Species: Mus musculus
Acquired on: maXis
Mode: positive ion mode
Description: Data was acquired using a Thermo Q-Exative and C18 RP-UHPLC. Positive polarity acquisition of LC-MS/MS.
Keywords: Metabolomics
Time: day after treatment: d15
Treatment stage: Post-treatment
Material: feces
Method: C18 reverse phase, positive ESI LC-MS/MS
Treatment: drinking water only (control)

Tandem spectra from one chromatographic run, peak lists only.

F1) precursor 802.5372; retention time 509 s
mass=108.0902, height=17 / mass=117.0938, height=46 / mass=119.0921, height=16 / mass=134.0894, height=16 / mass=157.1230, height=17 / mass=158.9760, height=21 / mass=175.1326, height=50 / mass=200.9244, height=16 / mass=283.1837, height=16 / mass=305.1576, height=24 / mass=361.1560, height=16 / mass=401.2600, height=30 / mass=406.3237, height=17 / mass=447.2963, height=30 / mass=465.1949, height=17 / mass=479.2856, height=18 / mass=561.3712, height=17 / mass=668.4229, height=16 / mass=712.4601, height=18 / mass=757.4915, height=18 / mass=757.5352, height=16 / mass=758.4766, height=20 / mass=766.0032, height=21 / mass=772.7505, height=16 / mass=772.9882, height=29 / mass=787.3193, height=16 / mass=797.5312, height=17 / mass=802.5370, height=1000

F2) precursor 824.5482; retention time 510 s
mass=92.9781, height=54 / mass=133.0853, height=50 / mass=173.0922, height=58 / mass=220.1651, height=52 / mass=243.9385, height=51 / mass=255.1607, height=60 / mass=274.9921, height=51 / mass=277.1688, height=50 / mass=313.1999, height=59 / mass=339.1919, height=50 / mass=373.2295, height=58 / mass=381.1692, height=51 / mass=410.3343, height=58 / mass=425.2298, height=63 / mass=447.3200, height=58 / mass=470.3409, height=49 / mass=505.3183, height=64 / mass=589.7606, height=70 / mass=742.7963, height=58 / mass=755.4657, height=51 / mass=759.0306, height=60 / mass=767.1682, height=50 / mass=814.5663, height=64 / mass=820.5680, height=56 / mass=821.4879, height=84 / mass=821.9944, height=80 / mass=822.5048, height=91 / mass=824.5502, height=1000

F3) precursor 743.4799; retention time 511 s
mass=87.0436, height=45 / mass=103.0392, height=15 / mass=115.0724, height=13 / mass=117.0563, height=14 / mass=117.0941, height=22 / mass=175.1301, height=35 / mass=212.1571, height=13 / mass=215.1437, height=19 / mass=233.1783, height=21 / mass=327.2226, height=17 / mass=361.1795, height=19 / mass=389.2127, height=17 / mass=419.2254, height=15 / mass=447.2919, height=15 / mass=491.7934, height=15 / mass=604.0653, height=14 / mass=630.3729, height=15 / mass=680.4580, height=15 / mass=681.4360, height=13 / mass=683.4381, height=20 / mass=709.4286, height=18 / mass=714.4756, height=24 / mass=714.9658, height=18 / mass=715.4841, height=34 / mass=715.9695, height=16 / mass=738.7767, height=16 / mass=741.4235, height=24 / mass=743.4775, height=1000

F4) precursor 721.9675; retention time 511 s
mass=115.0762, height=41 / mass=117.0900, height=22 / mass=133.0891, height=18 / mass=144.0757, height=17 / mass=157.1210, height=20 / mass=173.0872, height=21 / mass=175.1296, height=29 / mass=233.1723, height=21 / mass=284.1721, height=20 / mass=330.1974, height=18 / mass=375.1981, height=42 / mass=389.2492, height=30 / mass=397.1951, height=23 / mass=433.2407, height=30 / mass=477.2834, height=24 / mass=505.3277, height=25 / mass=521.8331, height=18 / mass=542.3202, height=17 / mass=562.3693, height=17 / mass=637.3981, height=22 / mass=666.4005, height=23 / mass=685.9555, height=23 / mass=692.4636, height=31 / mass=692.9590, height=23 / mass=693.4734, height=27 / mass=718.4649, height=18 / mass=719.3835, height=19 / mass=721.9667, height=1000

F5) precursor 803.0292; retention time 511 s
mass=89.0568, height=53 / mass=133.0861, height=63 / mass=158.9672, height=60 / mass=175.0938, height=55 / mass=177.1093, height=87 / mass=260.1583, height=60 / mass=299.1771, height=47 / mass=327.2190, height=51 / mass=417.4140, height=63 / mass=505.3313, height=50 / mass=525.4359, height=60 / mass=551.4973, height=67 / mass=582.5715, height=49 / mass=583.7813, height=48 / mass=593.3341, height=47 / mass=610.0555, height=49 / mass=610.3748, height=63 / mass=634.6225, height=54 / mass=667.3400, height=63 / mass=745.9752, height=60 / mass=747.5016, height=63 / mass=768.3364, height=59 / mass=773.4916, height=54 / mass=799.4849, height=74 / mass=800.4926, height=55 / mass=801.0078, height=55 / mass=801.5014, height=222 / mass=803.0308, height=1000

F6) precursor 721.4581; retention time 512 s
mass=99.0802, height=14 / mass=108.0836, height=16 / mass=117.0513, height=14 / mass=117.0889, height=31 / mass=133.0844, height=15 / mass=151.1160, height=18 / mass=157.1177, height=17 / mass=175.1341, height=27 / mass=245.1323, height=15 / mass=344.1919, height=14 / mass=375.1889, height=21 / mass=396.1136, height=28 / mass=405.2378, height=27 / mass=449.2470, height=18 / mass=505.8083, height=14 / mass=526.3143, height=14 / mass=621.7111, height=15 / mass=652.8831, height=14 / mass=658.0595, height=15 / mass=658.4219, height=21 / mass=664.4167, height=26 / mass=664.7256, height=14 / mass=692.4532, height=44 / mass=692.9489, height=28 / mass=713.3895, height=15 / mass=718.1023, height=22 / mass=718.1997, height=15 / mass=721.4570, height=1000

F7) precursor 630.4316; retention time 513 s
mass=99.0789, height=296 / mass=117.0913, height=958 / mass=175.1318, height=460 / mass=197.1093, height=209 / mass=233.1721, height=427 / mass=255.1521, height=242 / mass=271.1485, height=253 / mass=273.1783, height=225 / mass=313.1943, height=378 / mass=317.1793, height=232 / mass=327.2154, height=453 / mass=329.1874, height=293 / mass=331.2012, height=686 / mass=351.2324, height=291 / mass=371.2353, height=336 / mass=389.2459, height=1000 / mass=391.2488, height=214 / mass=447.2835, height=777 / mass=448.2473, height=282 / mass=477.2712, height=244 / mass=477.7771, height=260 / mass=488.3025, height=221 / mass=505.3255, height=455 / mass=563.3674, height=683 / mass=564.3753, height=216 / mass=564.8738, height=218 / mass=621.4067, height=477 / mass=622.3702, height=242

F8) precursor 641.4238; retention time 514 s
mass=118.0958, height=11 / mass=175.1322, height=11 / mass=191.0605, height=10 / mass=197.1395, height=11 / mass=256.7556, height=11 / mass=276.2070, height=10 / mass=301.2067, height=13 / mass=368.1822, height=11 / mass=371.2248, height=13 / mass=423.3244, height=11 / mass=429.2732, height=11 / mass=447.2894, height=30 / mass=448.2843, height=11 / mass=505.3288, height=17 / mass=563.3746, height=15 / mass=604.7004, height=11 / mass=611.6915, height=10 / mass=616.0593, height=12 / mass=619.0391, height=12 / mass=619.3607, height=15 / mass=620.7279, height=14 / mass=630.3725, height=10 / mass=638.3694, height=20 / mass=638.7009, height=40 / mass=639.0315, height=21 / mass=639.4079, height=21 / mass=639.8159, height=10 / mass=641.4230, height=1000

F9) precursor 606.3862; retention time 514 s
mass=117.0899, height=85 / mass=133.0835, height=103 / mass=163.1063, height=55 / mass=189.1071, height=58 / mass=238.0986, height=55 / mass=301.2072, height=114 / mass=327.2220, height=91 / mass=331.2040, height=66 / mass=345.2300, height=52 / mass=375.2209, height=63 / mass=434.7548, height=53 / mass=447.2850, height=77 / mass=481.2731, height=77 / mass=519.3023, height=54 / mass=520.3175, height=79 / mass=552.0483, height=53 / mass=566.3813, height=56 / mass=582.0341, height=54 / mass=603.3773, height=66 / mass=604.3574, height=92 / mass=604.6649, height=104 / mass=606.3826, height=1000

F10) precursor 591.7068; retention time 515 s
mass=93.0699, height=92 / mass=99.0791, height=93 / mass=101.0592, height=107 / mass=102.0669, height=88 / mass=109.0720, height=100 / mass=117.0932, height=105 / mass=146.0906, height=90 / mass=175.1315, height=105 / mass=313.2037, height=100 / mass=322.1916, height=96 / mass=330.1835, height=115 / mass=337.2358, height=90 / mass=374.2414, height=90 / mass=374.7145, height=89 / mass=389.2431, height=200 / mass=419.2496, height=93 / mass=437.2288, height=111 / mass=447.2865, height=115 / mass=477.2272, height=94 / mass=477.2721, height=103 / mass=505.3109, height=124 / mass=589.0273, height=238 / mass=589.3677, height=136 / mass=589.9969, height=106 / mass=591.7088, height=1000

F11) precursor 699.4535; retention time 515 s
mass=79.0642, height=21 / mass=117.0925, height=36 / mass=133.0842, height=24 / mass=177.1164, height=20 / mass=197.1394, height=21 / mass=233.1692, height=20 / mass=234.1763, height=23 / mass=331.2029, height=25 / mass=338.1939, height=20 / mass=389.2514, height=33 / mass=419.2556, height=23 / mass=429.2406, height=27 / mass=450.2832, height=27 / mass=513.4098, height=20 / mass=535.3467, height=37 / mass=563.3284, height=24 / mass=639.4234, height=50 / mass=639.7668, height=27 / mass=640.4262, height=23 / mass=659.4327, height=20 / mass=661.5070, height=24 / mass=670.4582, height=71 / mass=670.9517, height=43 / mass=671.4484, height=27 / mass=682.4283, height=24 / mass=692.6240, height=21 / mass=697.4100, height=20 / mass=699.4550, height=1000

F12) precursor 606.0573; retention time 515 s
mass=97.1012, height=70 / mass=116.0668, height=59 / mass=139.0785, height=59 / mass=148.0695, height=90 / mass=166.0909, height=80 / mass=248.1272, height=70 / mass=313.2021, height=73 / mass=314.2104, height=71 / mass=331.2119, height=83 / mass=332.2032, height=68 / mass=371.2475, height=66 / mass=389.2475, height=89 / mass=400.7669, height=58 / mass=440.2452, height=84 / mass=447.2995, height=106 / mass=481.2646, height=77 / mass=498.2960, height=56 / mass=505.3374, height=90 / mass=520.3249, height=63 / mass=520.8349, height=70 / mass=549.3454, height=58 / mass=553.3223, height=76 / mass=563.3789, height=66 / mass=603.3867, height=138 / mass=603.4423, height=76 / mass=604.0421, height=100 / mass=604.4376, height=59 / mass=606.0589, height=1000

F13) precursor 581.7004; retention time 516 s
mass=81.0689, height=188 / mass=117.0923, height=334 / mass=129.0740, height=185 / mass=151.1454, height=212 / mass=161.1300, height=224 / mass=167.0967, height=190 / mass=174.0765, height=219 / mass=301.1393, height=285 / mass=301.2077, height=185 / mass=327.2277, height=368 / mass=331.2110, height=263 / mass=363.1938, height=202 / mass=371.1149, height=193 / mass=382.2273, height=244 / mass=382.7199, height=195 / mass=389.2467, height=190 / mass=421.2203, height=224 / mass=433.2724, height=185 / mass=440.2615, height=263 / mass=447.2957, height=459 / mass=469.2864, height=371 / mass=506.3475, height=232 / mass=527.3085, height=232 / mass=537.2757, height=368 / mass=563.3760, height=234 / mass=567.3257, height=207 / mass=579.3516, height=436 / mass=581.6971, height=1000

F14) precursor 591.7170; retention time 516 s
mass=89.0628, height=49 / mass=115.0794, height=61 / mass=207.0210, height=67 / mass=331.2032, height=74 / mass=349.1785, height=69 / mass=358.8445, height=50 / mass=389.2512, height=64 / mass=429.2761, height=57 / mass=437.2364, height=60 / mass=447.2919, height=65 / mass=562.3656, height=53 / mass=588.6928, height=72 / mass=589.0235, height=55 / mass=589.3774, height=102 / mass=590.0011, height=104 / mass=591.7164, height=1000

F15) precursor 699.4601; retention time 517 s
mass=79.0665, height=23 / mass=84.0845, height=18 / mass=117.0908, height=23 / mass=133.0862, height=22 / mass=139.1029, height=19 / mass=144.0774, height=17 / mass=186.1214, height=29 / mass=331.1736, height=23 / mass=331.2152, height=18 / mass=373.2383, height=22 / mass=389.2144, height=27 / mass=389.2521, height=18 / mass=419.2580, height=24 / mass=505.3297, height=17 / mass=535.3516, height=17 / mass=563.3730, height=20 / mass=631.3891, height=18 / mass=639.7584, height=18 / mass=655.0909, height=19 / mass=665.5107, height=18 / mass=670.4576, height=37 / mass=670.9594, height=36 / mass=671.0209, height=34 / mass=671.4570, height=27 / mass=695.4584, height=18 / mass=697.0688, height=18 / mass=697.4206, height=23 / mass=699.4589, height=1000

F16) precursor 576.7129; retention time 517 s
mass=99.0828, height=71 / mass=108.0882, height=63 / mass=133.0921, height=94 / mass=144.0726, height=68 / mass=164.9207, height=75 / mass=173.0893, height=68 / mass=175.0932, height=68 / mass=177.1112, height=96 / mass=196.0425, height=64 / mass=301.1747, height=68 / mass=313.2024, height=68 / mass=327.2258, height=104 / mass=349.1932, height=101 / mass=363.1624, height=79 / mass=371.2497, height=74 / mass=389.2527, height=100 / mass=393.2088, height=71 / mass=438.2971, height=64 / mass=447.2897, height=173 / mass=483.2795, height=68 / mass=505.8121, height=103 / mass=563.3772, height=99 / mass=569.3395, height=101 / mass=574.0183, height=103 / mass=574.3528, height=126 / mass=576.7065, height=1000

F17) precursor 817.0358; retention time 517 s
mass=103.0392, height=20 / mass=108.0858, height=21 / mass=116.0719, height=22 / mass=157.1039, height=39 / mass=157.1263, height=27 / mass=166.1330, height=20 / mass=175.1346, height=29 / mass=215.1409, height=23 / mass=291.2735, height=20 / mass=331.2183, height=26 / mass=391.1980, height=20 / mass=472.9559, height=22 / mass=505.3315, height=21 / mass=508.2676, height=20 / mass=532.2905, height=22 / mass=537.3107, height=21 / mass=550.3514, height=20 / mass=579.3633, height=21 / mass=586.9384, height=22 / mass=623.1541, height=25 / mass=663.4302, height=27 / mass=681.4060, height=28 / mass=745.8212, height=20 / mass=756.7407, height=27 / mass=792.1641, height=21 / mass=795.4773, height=23 / mass=797.4796, height=32 / mass=817.0372, height=1000

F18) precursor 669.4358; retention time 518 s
mass=108.0888, height=72 / mass=117.0678, height=63 / mass=133.0877, height=114 / mass=147.0659, height=75 / mass=177.1458, height=69 / mass=267.1562, height=64 / mass=301.2129, height=74 / mass=305.1576, height=59 / mass=306.0451, height=59 / mass=336.7357, height=65 / mass=343.2232, height=76 / mass=349.1822, height=83 / mass=360.1776, height=67 / mass=363.2036, height=78 / mass=379.7184, height=66 / mass=454.2730, height=59 / mass=465.2677, height=81 / mass=483.3003, height=67 / mass=484.2896, height=60 / mass=513.3142, height=63 / mass=559.8781, height=62 / mass=610.4047, height=89 / mass=614.7540, height=61 / mass=664.7212, height=60 / mass=667.0775, height=93 / mass=667.4171, height=121 / mass=667.7318, height=156 / mass=669.4344, height=1000

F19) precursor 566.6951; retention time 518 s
mass=117.0903, height=240 / mass=158.9644, height=912 / mass=177.1069, height=383 / mass=226.9496, height=234 / mass=301.2060, height=254 / mass=313.1984, height=234 / mass=322.8730, height=228 / mass=331.2071, height=301 / mass=349.1892, height=275 / mass=360.7135, height=249 / mass=387.2276, height=254 / mass=388.2286, height=251 / mass=389.2484, height=488 / mass=389.7323, height=222 / mass=410.2544, height=237 / mass=418.2480, height=219 / mass=447.2768, height=257 / mass=447.3093, height=395 / mass=487.3216, height=345 / mass=505.3316, height=310 / mass=505.8112, height=249 / mass=521.2900, height=257 / mass=521.3218, height=254 / mass=534.3349, height=249 / mass=551.3134, height=225 / mass=563.3776, height=240 / mass=565.0784, height=281 / mass=566.6962, height=1000

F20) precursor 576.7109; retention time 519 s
mass=117.0925, height=109 / mass=135.0902, height=57 / mass=153.1031, height=60 / mass=197.1140, height=78 / mass=214.1042, height=66 / mass=290.2160, height=63 / mass=301.1428, height=60 / mass=313.2020, height=66 / mass=331.2127, height=67 / mass=349.1892, height=93 / mass=381.2579, height=61 / mass=393.2164, height=82 / mass=418.9802, height=73 / mass=447.2933, height=198 / mass=449.2914, height=59 / mass=450.3581, height=60 / mass=476.3025, height=110 / mass=479.2435, height=60 / mass=505.3339, height=63 / mass=509.2923, height=66 / mass=524.3128, height=61 / mass=537.3247, height=70 / mass=549.3633, height=71 / mass=574.0272, height=98 / mass=574.4058, height=71 / mass=575.0123, height=72 / mass=576.7106, height=1000

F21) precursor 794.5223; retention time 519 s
mass=47.9278, height=16 / mass=99.0810, height=18 / mass=117.0912, height=30 / mass=157.1206, height=21 / mass=158.9633, height=16 / mass=175.1356, height=25 / mass=194.1046, height=17 / mass=233.1759, height=30 / mass=251.1884, height=17 / mass=287.1592, height=21 / mass=331.2066, height=17 / mass=371.2456, height=19 / mass=389.2576, height=40 / mass=407.2267, height=18 / mass=448.3032, height=19 / mass=463.2527, height=22 / mass=521.2933, height=28 / mass=563.3835, height=19 / mass=695.4354, height=28 / mass=741.7932, height=17 / mass=747.8044, height=25 / mass=754.4677, height=22 / mass=765.5143, height=59 / mass=766.0187, height=25 / mass=766.6605, height=16 / mass=778.3520, height=17 / mass=791.5087, height=29 / mass=794.5200, height=1000

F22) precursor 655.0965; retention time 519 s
mass=108.0867, height=53 / mass=117.0923, height=58 / mass=166.0961, height=49 / mass=217.1195, height=51 / mass=313.2003, height=67 / mass=361.2259, height=50 / mass=366.2280, height=81 / mass=389.2457, height=88 / mass=410.7687, height=49 / mass=432.7682, height=49 / mass=461.2015, height=50 / mass=477.3016, height=74 / mass=505.3260, height=96 / mass=523.3118, height=51 / mass=579.3672, height=55 / mass=595.3821, height=51 / mass=595.4222, height=66 / mass=596.3851, height=53 / mass=600.0654, height=73 / mass=609.3902, height=73 / mass=632.8287, height=50 / mass=648.5369, height=59 / mass=652.1626, height=81 / mass=652.4131, height=73 / mass=653.0507, height=150 / mass=653.3948, height=126 / mass=653.4230, height=151 / mass=655.0923, height=1000

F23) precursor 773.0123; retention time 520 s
mass=99.0808, height=26 / mass=103.0367, height=17 / mass=108.0877, height=31 / mass=117.0912, height=28 / mass=144.0849, height=19 / mass=157.1238, height=26 / mass=175.1392, height=21 / mass=177.1171, height=26 / mass=179.1149, height=23 / mass=303.1436, height=18 / mass=313.2001, height=22 / mass=361.1792, height=20 / mass=387.2285, height=18 / mass=416.2592, height=15 / mass=419.2647, height=20 / mass=430.8358, height=15 / mass=477.2598, height=19 / mass=507.3250, height=16 / mass=593.3576, height=22 / mass=685.0544, height=16 / mass=732.2798, height=17 / mass=736.5952, height=16 / mass=743.4845, height=16 / mass=744.0040, height=25 / mass=744.5046, height=18 / mass=747.8025, height=33 / mass=766.0897, height=16 / mass=773.0106, height=1000

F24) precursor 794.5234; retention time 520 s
mass=87.0434, height=22 / mass=103.0394, height=31 / mass=117.0552, height=21 / mass=117.0916, height=69 / mass=131.0726, height=37 / mass=133.0844, height=24 / mass=175.1345, height=32 / mass=195.1450, height=21 / mass=233.1738, height=22 / mass=255.1576, height=27 / mass=313.2037, height=20 / mass=319.1695, height=27 / mass=545.3777, height=33 / mass=579.3309, height=20 / mass=638.4032, height=22 / mass=667.4271, height=21 / mass=745.7767, height=20 / mass=747.5069, height=19 / mass=762.5339, height=19 / mass=765.5247, height=31 / mass=766.0208, height=28 / mass=766.5021, height=19 / mass=766.5372, height=19 / mass=777.1672, height=20 / mass=791.5839, height=20 / mass=791.8430, height=33 / mass=792.4523, height=21 / mass=794.5214, height=1000

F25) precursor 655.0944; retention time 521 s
mass=117.0960, height=78 / mass=144.0762, height=63 / mass=151.0892, height=62 / mass=157.1068, height=62 / mass=232.1252, height=71 / mass=331.2141, height=72 / mass=363.1977, height=64 / mass=389.2514, height=86 / mass=414.6953, height=62 / mass=429.2685, height=61 / mass=507.3122, height=90 / mass=521.3411, height=76 / mass=525.2923, height=94 / mass=546.3306, height=61 / mass=565.3788, height=62 / mass=569.3192, height=63 / mass=596.0825, height=61 / mass=596.7333, height=108 / mass=597.0635, height=73 / mass=630.0737, height=97 / mass=636.9223, height=68 / mass=641.3701, height=64 / mass=652.0831, height=98 / mass=652.7225, height=70 / mass=653.0638, height=90 / mass=653.3900, height=104 / mass=653.5082, height=66 / mass=655.0949, height=1000

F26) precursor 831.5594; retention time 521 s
mass=87.0457, height=21 / mass=108.0843, height=19 / mass=117.0930, height=51 / mass=157.1234, height=28 / mass=173.1158, height=19 / mass=175.1348, height=21 / mass=255.1554, height=22 / mass=305.1566, height=21 / mass=331.2069, height=21 / mass=345.1086, height=20 / mass=389.2614, height=27 / mass=421.2371, height=21 / mass=467.3062, height=26 / mass=479.2879, height=20 / mass=505.3380, height=19 / mass=525.8582, height=19 / mass=563.3744, height=19 / mass=595.3674, height=26 / mass=653.4290, height=21 / mass=672.4279, height=24 / mass=769.4865, height=47 / mass=777.5385, height=21 / mass=827.5410, height=22 / mass=828.0308, height=29 / mass=828.5268, height=24 / mass=829.0474, height=25 / mass=829.7910, height=19 / mass=831.5613, height=1000

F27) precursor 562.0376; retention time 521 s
mass=87.0434, height=79 / mass=115.0784, height=76 / mass=117.0939, height=132 / mass=166.0952, height=76 / mass=185.1322, height=75 / mass=203.9141, height=76 / mass=222.1342, height=78 / mass=222.9104, height=74 / mass=236.1496, height=79 / mass=255.0760, height=88 / mass=305.1666, height=78 / mass=319.1766, height=74 / mass=347.6837, height=88 / mass=353.1989, height=101 / mass=366.2097, height=78 / mass=374.2216, height=107 / mass=389.2451, height=100 / mass=396.2544, height=87 / mass=396.7429, height=77 / mass=453.7827, height=86 / mass=466.2731, height=85 / mass=505.3270, height=137 / mass=523.3219, height=126 / mass=551.3418, height=74 / mass=553.8887, height=91 / mass=555.9351, height=83 / mass=560.3671, height=104 / mass=562.0365, height=1000

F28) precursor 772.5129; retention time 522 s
mass=103.0437, height=49 / mass=108.0849, height=17 / mass=114.8486, height=16 / mass=115.0735, height=17 / mass=117.0951, height=22 / mass=151.0851, height=16 / mass=175.1390, height=21 / mass=198.0194, height=16 / mass=215.1480, height=23 / mass=233.1749, height=21 / mass=303.1521, height=23 / mass=308.9054, height=25 / mass=371.2464, height=17 / mass=389.2502, height=24 / mass=433.2815, height=18 / mass=505.3348, height=18 / mass=516.3082, height=16 / mass=535.3137, height=19 / mass=592.3875, height=16 / mass=593.3503, height=20 / mass=652.7351, height=18 / mass=681.4508, height=24 / mass=704.7397, height=16 / mass=743.5015, height=26 / mass=747.4799, height=25 / mass=755.9253, height=17 / mass=769.9841, height=24 / mass=772.5121, height=1000

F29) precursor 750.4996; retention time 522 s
mass=87.0460, height=19 / mass=101.0939, height=14 / mass=108.0882, height=18 / mass=117.0938, height=23 / mass=134.0762, height=17 / mass=331.2080, height=20 / mass=375.2007, height=30 / mass=389.2545, height=29 / mass=405.2418, height=14 / mass=433.2520, height=15 / mass=447.2952, height=21 / mass=601.3433, height=17 / mass=656.2647, height=15 / mass=688.1356, height=14 / mass=688.7774, height=15 / mass=693.1333, height=30 / mass=707.8409, height=16 / mass=713.0177, height=15 / mass=721.4933, height=37 / mass=721.9973, height=27 / mass=723.4660, height=16 / mass=727.1166, height=17 / mass=744.7133, height=17 / mass=747.4931, height=89 / mass=747.8217, height=73 / mass=748.1567, height=76 / mass=748.5020, height=56 / mass=750.4998, height=1000

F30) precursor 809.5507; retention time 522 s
mass=117.0900, height=29 / mass=117.1057, height=22 / mass=133.0942, height=24 / mass=151.0829, height=16 / mass=157.1059, height=14 / mass=173.0801, height=15 / mass=175.1352, height=28 / mass=186.1297, height=15 / mass=233.1767, height=20 / mass=255.1563, height=21 / mass=291.2168, height=29 / mass=377.2267, height=16 / mass=389.2509, height=29 / mass=450.3017, height=17 / mass=494.3140, height=14 / mass=552.3418, height=17 / mass=563.3925, height=20 / mass=607.3641, height=14 / mass=667.4264, height=16 / mass=727.3740, height=17 / mass=751.8152, height=15 / mass=767.4634, height=18 / mass=783.5036, height=22 / mass=805.1161, height=17 / mass=807.1673, height=18 / mass=807.5104, height=18 / mass=807.6202, height=16 / mass=809.5490, height=1000
